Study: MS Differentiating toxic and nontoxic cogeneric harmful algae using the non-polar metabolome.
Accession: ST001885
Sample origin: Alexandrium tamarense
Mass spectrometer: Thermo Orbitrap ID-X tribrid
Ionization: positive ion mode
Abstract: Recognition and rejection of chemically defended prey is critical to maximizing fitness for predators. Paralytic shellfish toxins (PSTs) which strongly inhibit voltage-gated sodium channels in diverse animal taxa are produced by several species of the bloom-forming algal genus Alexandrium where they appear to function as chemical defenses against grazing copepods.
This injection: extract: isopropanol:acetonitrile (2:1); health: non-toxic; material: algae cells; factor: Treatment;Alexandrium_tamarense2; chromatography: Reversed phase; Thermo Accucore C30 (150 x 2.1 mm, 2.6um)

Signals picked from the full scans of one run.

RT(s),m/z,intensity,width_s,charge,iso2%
216,770.593,1.5e6,4,-,-
216,821.270,1.3e6,4,-,-
217,591.441,2.1e6,3,1,-
217,609.452,1.9e6,4,1,-
217,672.520,1.5e6,5,1,-
217,655.493,6.9e5,7,-,-
217,700.551,1.6e6,11,1,-
217,335.258,8.4e5,7,-,-
218,631.433,3.2e6,4,1,16
218,654.509,2.9e6,3,1,-
218,747.502,2.3e6,3,1,-
219,531.408,4.1e6,4,1,-
219,1495.085,1.3e6,2,1,65
219,889.576,1.3e6,6,1,21
219,576.466,1.1e6,3,-,-
219,702.567,9.9e5,6,1,-
219,1387.026,7.1e5,2,-,-
219,748.549,3.1e6,4,1,25
219,604.461,2.2e6,4,1,-
219,698.536,1.2e6,4,1,-
219,849.583,1.0e6,6,1,-
219,618.513,9.7e5,4,1,-
219,726.567,8.5e5,4,-,-
219,768.578,7.8e5,4,1,-
219,632.528,7.2e5,4,1,-
219,758.614,7.2e5,4,1,-
220,635.467,4.6e6,4,1,-
220,966.682,3.7e6,4,1,17
220,617.457,1.9e6,4,1,-
220,698.499,1.6e6,3,1,-
220,1291.909,1.4e6,3,1,43
220,756.599,8.4e5,6,-,-
220,726.531,8.0e5,4,1,-
220,886.571,7.9e5,6,1,-
220,673.423,7.8e5,4,1,-
220,1203.845,7.0e5,3,1,-
221,634.508,2.2e6,4,1,-
221,786.625,1.6e6,4,1,-
221,569.385,1.5e6,4,1,-
221,333.242,1.4e6,4,1,-
221,620.489,2.3e6,8,1,-
221,692.525,9.7e5,5,1,-
221,411.431,9.3e5,3,-,-
221,423.431,8.2e5,5,-,-
221,610.577,7.4e5,5,1,-
221,686.572,6.9e5,4,1,-
222,616.494,1.6e6,3,1,-
222,940.687,1.3e6,5,1,31
222,1315.909,2.3e6,3,1,57
222,641.457,2.2e6,4,1,8
222,956.631,2.1e6,4,-,-
222,692.567,2.0e6,4,1,-
222,914.620,1.6e6,6,1,61
222,331.227,1.6e6,3,1,-
222,669.450,1.3e6,4,1,-
222,347.222,1.1e6,8,-,-
222,598.504,6.7e5,4,-,-
222,1222.889,6.7e5,3,1,-
223,659.467,4.8e6,4,1,12
223,703.505,2.1e6,4,1,23
223,385.274,1.4e6,4,1,-
223,818.578,7.1e5,3,1,-
223,749.437,6.9e5,5,1,-
223,626.536,6.4e5,8,-,-
223,940.730,6.2e5,4,-,-
223,1339.909,3.1e6,4,1,51
223,697.423,1.7e6,4,1,-
223,774.531,1.4e6,3,1,-
223,1334.953,7.0e5,2,-,-
223,651.460,6.6e5,6,-,-
224,924.693,2.7e6,6,1,24
224,812.544,2.4e6,4,1,16
224,858.646,2.0e6,8,1,14
224,679.491,9.8e5,10,-,-
224,688.491,9.0e5,5,1,-
224,766.547,2.1e6,5,1,16
224,821.589,2.0e6,4,-,-
224,391.284,1.8e6,10,1,-
224,771.502,6.8e5,3,1,-
225,798.588,5.2e6,7,1,-
225,1149.654,1.7e6,4,1,29
225,649.552,1.0e6,3,1,-
225,922.677,9.6e5,5,1,-
225,478.389,8.3e5,8,-,-
225,625.444,2.1e6,9,1,-
225,717.526,1.8e6,3,1,-
225,1292.912,7.5e5,3,-,-
225,436.342,7.5e5,6,1,-
225,1049.623,7.4e5,3,1,-
226,1044.668,4.3e6,4,1,21
226,838.619,2.0e6,4,1,-
226,792.563,1.7e6,7,1,13
226,648.520,1.5e6,10,1,-
226,624.463,6.7e5,3,-,-
227,627.460,3.6e6,3,-,-
227,1243.909,2.3e6,2,1,-
227,650.536,1.9e6,3,1,-
227,937.586,8.4e5,2,1,-
227,838.559,6.6e5,4,-,-
227,611.467,5.8e6,3,1,9
227,593.457,2.6e6,3,1,-
227,349.237,2.1e6,4,-,-
227,712.572,1.5e6,3,1,-
227,636.520,9.5e5,4,1,-
227,834.565,9.3e5,3,1,-
227,1075.639,8.2e5,2,-,-
228,622.504,3.3e6,4,1,-
228,842.650,1.7e6,3,1,19
228,335.258,1.3e6,4,-,-
228,576.462,5.3e6,6,1,-
228,881.610,1.7e6,4,1,-
228,1434.049,1.4e6,2,-,-
228,640.494,1.2e6,5,-,-
228,1433.045,9.7e5,3,-,-
230,692.531,5.0e6,5,1,-
230,794.202,2.1e6,6,-,-
230,807.083,2.1e6,6,-,-
230,808.098,1.0e6,7,-,-
230,795.191,1.0e6,5,-,-
230,1850.737,8.7e5,5,-,-
230,738.528,3.3e6,6,1,-
230,1623.185,1.6e6,4,1,-
231,1500.168,1.9e6,3,1,-
231,1850.752,7.2e5,7,-,-
231,200.276,6.7e5,6,-,-
232,173.448,2.9e6,6,-,-
232,602.478,2.4e6,8,1,-
232,1609.184,2.2e6,6,1,-
232,1622.182,1.1e6,6,-,-
232,1618.170,6.8e5,3,-,-
233,1481.069,2.2e6,4,1,-
233,764.544,1.8e6,5,-,-
233,1470.064,1.3e6,2,-,-
233,1484.065,1.2e6,2,-,-
234,928.636,1.5e6,3,-,-
234,698.499,5.1e6,4,1,-
234,333.242,4.8e6,3,1,-
234,744.599,2.6e6,4,1,-
234,782.593,1.1e6,3,-,-
234,396.420,8.5e5,5,-,-
235,643.472,3.5e6,3,-,-
235,1343.940,2.8e6,3,1,25
235,768.578,1.8e6,4,1,34
235,776.546,1.8e6,3,-,-
235,385.274,1.5e6,3,-,-
235,726.531,7.7e5,5,-,-
235,622.504,3.8e6,3,1,-
235,349.237,2.9e6,4,1,-
235,573.488,1.7e6,4,-,-
235,852.677,1.3e6,4,1,-
235,738.507,8.8e5,2,-,-
235,1295.979,7.9e5,2,-,-
235,644.546,7.2e5,4,1,-
236,588.499,3.5e6,4,1,-
236,570.488,8.7e5,3,-,-
236,768.562,3.9e6,5,1,-
236,726.588,1.6e6,3,-,-
236,765.541,1.3e6,6,-,-
236,705.520,1.3e6,4,-,-
236,676.493,7.6e5,8,-,-
236,652.494,7.5e5,4,-,-
236,635.503,6.5e5,3,1,-
237,624.499,1.7e6,4,1,-
238,982.646,4.4e6,4,1,20
238,383.331,1.1e6,4,1,-
238,471.404,7.9e5,4,1,-
238,862.604,6.3e5,3,1,-
238,839.528,2.5e6,4,1,17
238,624.520,1.5e6,6,1,-
238,816.635,1.2e6,4,1,-
238,488.431,7.3e5,4,1,-
239,644.492,2.5e6,4,1,-
239,650.536,1.4e6,6,1,32
239,516.462,1.1e6,3,-,-
239,728.604,9.8e5,7,1,-
239,1085.922,8.5e5,3,1,39
239,878.693,6.6e5,4,1,-
239,798.646,6.6e5,4,1,-
240,627.460,1.5e6,8,1,12
240,469.484,1.3e6,6,1,-
240,936.991,1.2e6,3,1,-
240,522.597,1.1e6,4,-,-
240,799.534,6.8e5,4,-,-
240,774.550,6.6e5,4,1,-
240,794.578,3.8e6,4,1,12
240,470.504,3.5e6,6,1,-
240,498.536,1.6e6,5,1,-
240,882.615,1.4e6,4,1,18
240,714.507,8.5e5,4,1,-
240,483.500,6.8e5,4,-,-
241,653.476,2.1e6,6,1,-
241,637.483,1.7e6,5,1,11
241,447.429,1.5e6,5,1,-
241,659.465,5.6e6,4,1,12
241,682.541,3.5e6,6,1,13
241,1061.922,2.6e6,4,1,26
241,815.724,2.0e6,5,1,-
241,860.589,1.7e6,4,1,-
241,822.586,1.4e6,4,1,-
241,632.493,1.3e6,4,1,-
241,1007.873,1.3e6,4,1,22
241,1083.904,1.0e6,3,1,-
241,634.504,8.5e5,5,-,-
241,1192.754,7.7e5,4,1,40
241,702.509,6.7e5,9,-,-
241,649.518,6.4e5,4,1,-
242,633.449,3.1e6,4,1,10
242,561.452,3.0e6,4,1,8
242,985.891,2.7e6,4,1,31
242,543.441,2.1e6,4,1,-
242,1035.907,1.4e6,3,1,19
242,606.509,1.2e6,6,1,-
242,285.242,1.2e6,3,-,-
242,633.507,1.1e6,4,1,-
242,1219.909,1.1e6,3,1,39
242,1194.896,8.0e5,3,1,-
242,611.467,7.6e5,6,1,-
242,604.515,7.3e5,4,1,-
242,335.258,6.3e5,4,-,-
243,744.563,3.0e6,4,1,-
243,660.520,1.9e6,5,1,-
243,1143.878,1.3e6,4,1,40
243,656.525,1.2e6,6,1,18
243,656.583,1.2e6,5,1,-
243,754.583,1.0e6,3,1,-
243,575.504,9.8e5,4,-,-
243,760.557,8.8e5,8,1,-
243,1193.893,6.5e5,3,-,-
243,675.534,1.8e6,3,1,-
243,808.651,1.6e6,4,1,16
243,658.508,1.6e6,4,1,-
243,913.587,8.1e5,3,1,-
244,852.635,1.6e6,4,1,16
244,590.478,1.3e6,8,-,-
244,631.491,7.7e5,8,-,-
244,640.494,1.3e6,5,1,-
244,840.586,1.0e6,3,-,-
245,654.567,2.6e6,7,1,11
245,817.511,2.2e6,4,1,-
245,676.551,1.4e6,17,1,17
245,752.604,2.2e6,4,1,16
245,1641.130,1.6e6,4,1,59
245,1194.818,9.2e5,3,1,32
245,1641.632,6.5e5,2,-,-
246,760.609,4.3e6,5,1,15
246,604.494,2.7e6,5,1,12
246,1607.077,1.3e6,4,1,74
246,1111.938,1.2e6,3,1,30
246,1624.104,1.1e6,3,1,31
246,907.522,7.1e5,6,1,-
246,872.604,6.6e5,4,1,-
246,772.573,6.3e5,8,1,-
246,648.520,3.3e6,8,1,9
246,924.693,1.2e6,8,1,-
246,524.467,8.8e5,3,-,-
247,626.536,5.2e6,6,1,8
247,1499.047,3.7e6,3,1,49
247,532.436,1.5e6,4,1,-
247,834.667,1.1e6,4,-,-
248,359.258,2.8e6,4,1,-
248,609.509,2.7e6,6,1,-
248,375.253,1.9e6,11,1,-
248,451.462,1.6e6,4,1,-
248,591.498,1.4e6,3,1,-
248,287.201,1.1e6,12,1,-
248,589.502,9.5e5,4,-,-
248,1391.016,8.8e5,4,1,85
248,696.614,7.8e5,7,1,-
248,694.505,6.4e5,4,-,-
248,669.488,2.2e6,4,1,17
248,385.274,2.1e6,4,1,-
248,752.544,1.5e6,5,-,-
248,600.520,9.9e5,6,1,-
248,583.493,6.3e5,6,-,-
249,794.578,5.0e6,4,-,-
249,731.536,2.3e6,4,1,-
249,716.525,1.2e6,4,1,-
249,371.316,1.1e6,7,1,-
249,570.488,9.4e5,3,1,-
249,802.562,8.7e5,4,1,-
249,778.561,8.0e5,5,-,-
249,662.572,6.8e5,5,-,-
249,588.499,2.2e6,4,-,-
249,1395.971,1.5e6,4,1,67
249,725.454,8.7e5,5,1,-
249,949.569,7.1e5,4,1,-
249,367.336,7.0e5,5,-,-
249,605.475,6.4e5,3,-,-
250,780.562,2.2e6,4,1,-
250,613.483,1.8e6,9,1,-
250,652.551,1.6e6,4,1,-
250,624.520,1.5e6,4,1,-
250,692.525,1.3e6,4,1,-
250,778.547,1.1e6,4,1,-
250,659.544,1.1e6,8,1,-
250,595.472,7.9e5,3,1,-
250,1482.065,7.7e5,3,1,41
250,753.547,6.5e5,4,-,-
250,764.523,7.6e5,4,1,-
251,790.538,1.4e6,4,1,17
251,672.520,1.1e6,4,1,-
251,629.475,8.7e5,4,1,-
251,616.494,7.2e5,6,1,-
251,800.529,6.6e5,4,1,-
252,930.646,3.2e6,5,1,22
252,1000.724,2.3e6,4,1,30
252,764.625,1.9e6,4,1,10
252,653.475,1.8e6,9,1,-
252,512.551,1.7e6,4,1,-
252,958.677,1.7e6,4,1,21
252,1014.739,1.5e6,4,1,24
252,826.619,1.1e6,7,1,-
252,820.594,7.4e5,4,-,-
252,628.494,4.6e6,5,1,-
252,425.447,4.4e6,5,1,4
252,602.478,3.2e6,6,1,12
252,780.596,9.6e5,4,1,-
252,607.433,6.7e5,4,1,-
252,664.491,6.4e5,4,1,-
252,526.567,6.3e5,4,-,-
253,633.449,8.0e5,4,1,-
254,635.465,3.5e6,7,1,13
254,766.583,1.9e6,4,1,-
254,560.467,1.3e6,4,1,-
254,602.514,8.1e5,9,1,-
254,664.551,6.9e5,5,-,-
254,632.516,3.3e6,5,-,-
254,658.541,2.2e6,8,-,-
254,576.499,2.1e6,5,1,-
254,764.544,2.0e6,5,1,-
254,700.551,1.4e6,8,1,-
254,558.488,8.8e5,4,1,-
254,790.640,7.6e5,5,-,-
255,636.520,2.3e6,6,1,8
255,1297.955,9.3e5,4,1,51
255,705.508,6.4e5,5,1,-
255,701.454,1.4e6,7,-,-
256,714.588,4.1e6,4,1,12
256,587.467,3.0e6,4,-,-
256,625.552,1.1e6,5,1,-
256,569.457,1.1e6,5,-,-
256,609.449,3.9e6,6,1,10
256,1343.016,1.1e6,4,1,50
256,285.242,1.0e6,5,-,-
256,591.498,7.7e5,4,-,-
256,698.535,7.6e5,4,-,-
256,964.618,6.9e5,4,1,-
256,1438.025,6.4e5,3,1,-
257,335.258,4.7e6,4,1,-
257,1347.971,4.1e6,5,1,40
257,802.619,3.8e6,4,1,18
257,645.488,3.5e6,5,1,7
257,784.630,2.4e6,4,1,18
257,1271.940,1.8e6,6,1,45
257,638.608,1.7e6,4,1,-
257,924.692,1.0e6,6,1,-
257,173.448,9.7e5,4,-,-
257,798.609,8.1e5,5,1,-
257,750.603,7.0e5,7,1,-
257,707.536,2.6e6,6,1,-
257,778.561,1.2e6,4,1,-
258,632.525,2.2e6,6,1,-
258,810.573,1.6e6,4,1,15
258,638.515,1.0e6,4,1,-
258,702.458,7.7e5,6,-,-
259,690.507,3.6e6,5,1,9
259,768.635,2.3e6,4,1,13
259,975.638,1.3e6,3,1,-
259,1352.041,1.1e6,4,1,32
259,651.567,2.7e6,7,1,-
259,827.600,9.5e5,4,1,-
259,600.520,6.7e5,6,-,-
260,602.514,1.2e6,4,1,-
260,436.342,9.5e5,4,1,-
260,694.505,6.6e5,3,-,-
261,478.389,8.8e5,8,1,-
261,668.619,8.7e5,5,1,-
261,1397.987,6.7e5,4,1,-
261,675.571,1.0e6,4,1,-
261,702.567,9.3e5,14,-,-
261,563.486,7.1e5,3,-,-
261,633.524,7.0e5,3,1,-
262,828.635,3.4e6,5,1,20
262,588.466,3.4e6,4,1,-
262,677.583,1.5e6,5,1,-
262,1402.057,1.4e6,3,1,-
262,778.619,1.0e6,4,1,-
262,720.599,9.7e5,4,-,-
262,1448.003,3.7e6,4,1,66
262,695.504,3.6e6,4,1,-
262,534.452,2.4e6,11,1,-
262,804.577,1.4e6,4,1,-
262,718.541,1.4e6,5,1,22
263,757.551,5.4e6,6,1,-
263,744.556,8.1e5,4,-,-
263,801.623,7.2e5,4,-,-
264,894.682,3.9e6,4,1,19
264,1443.048,3.3e6,4,1,63
264,708.520,1.2e6,6,1,-
264,311.237,8.1e5,4,-,-
